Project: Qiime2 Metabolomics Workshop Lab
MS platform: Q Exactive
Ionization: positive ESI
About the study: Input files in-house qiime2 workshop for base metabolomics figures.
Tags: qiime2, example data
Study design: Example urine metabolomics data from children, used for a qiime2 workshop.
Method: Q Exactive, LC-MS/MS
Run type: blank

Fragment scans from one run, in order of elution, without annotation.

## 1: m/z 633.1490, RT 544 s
80.946 : 63 / 223.063 : 67 / 225.065 : 58
287.005 : 56 / 355.074 : 68 / 356.066 : 74
357.065 : 55 / 373.094 : 51 / 633.149 : 999

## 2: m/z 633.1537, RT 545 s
224.061 : 41 / 287.006 : 49 / 299.055 : 64
357.067 : 119 / 633.147 : 999

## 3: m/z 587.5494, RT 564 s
184.887 : 58 / 587.550 : 999

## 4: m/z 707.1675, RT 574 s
167.055 : 62 / 300.068 : 41 / 301.053 : 55
343.018 : 48 / 355.067 : 36 / 356.073 : 54
357.065 : 73 / 361.032 : 83 / 362.030 : 42
707.169 : 999

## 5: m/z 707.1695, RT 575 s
223.066 : 54 / 225.055 : 48 / 297.075 : 45
299.068 : 63 / 355.077 : 54 / 356.070 : 134
357.070 : 154 / 361.025 : 48 / 431.083 : 81
707.170 : 999

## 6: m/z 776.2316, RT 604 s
223.064 : 293 / 281.054 : 229 / 285.006 : 235
299.060 : 421 / 341.019 : 161 / 355.070 : 999
356.071 : 438 / 359.028 : 365 / 371.101 : 347
429.088 : 273

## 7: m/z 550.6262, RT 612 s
282.279 : 140 / 550.628 : 999

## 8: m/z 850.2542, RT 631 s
223.063 : 197 / 281.052 : 185 / 299.060 : 297
341.020 : 175 / 355.070 : 999 / 356.068 : 299
357.066 : 192 / 359.029 : 233 / 371.100 : 335
429.089 : 221

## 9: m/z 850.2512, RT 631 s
223.062 : 240 / 281.052 : 174 / 299.061 : 332
341.019 : 185 / 355.071 : 999 / 356.070 : 394
357.067 : 199 / 359.030 : 235 / 371.102 : 340
429.090 : 216

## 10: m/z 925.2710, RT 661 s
223.065 : 158 / 299.062 : 231 / 341.019 : 147
355.070 : 999 / 356.070 : 312 / 357.067 : 171
359.029 : 231 / 371.100 : 401 / 429.089 : 292
430.089 : 153

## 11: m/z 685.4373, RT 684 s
559.518 : 31 / 685.437 : 999

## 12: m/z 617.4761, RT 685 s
393.969 : 31 / 413.979 : 30 / 477.983 : 39
540.006 : 114 / 558.026 : 37 / 559.518 : 999
560.522 : 352 / 561.522 : 65

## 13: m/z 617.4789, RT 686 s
477.991 : 44 / 540.009 : 82 / 558.017 : 35
559.518 : 999 / 560.521 : 449 / 561.524 : 56

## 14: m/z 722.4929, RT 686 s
495.268 : 182 / 496.269 : 36 / 551.336 : 122
552.333 : 57 / 607.396 : 127 / 608.394 : 78
663.452 : 88 / 664.457 : 57 / 685.438 : 999
686.436 : 221

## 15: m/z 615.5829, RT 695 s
80.947 : 89 / 559.513 : 127 / 615.578 : 999

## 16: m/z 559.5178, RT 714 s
226.953 : 60 / 559.520 : 999

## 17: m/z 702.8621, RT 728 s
90.975 : 51 / 158.963 : 220 / 226.951 : 999
294.939 : 72 / 362.927 : 190 / 430.912 : 65
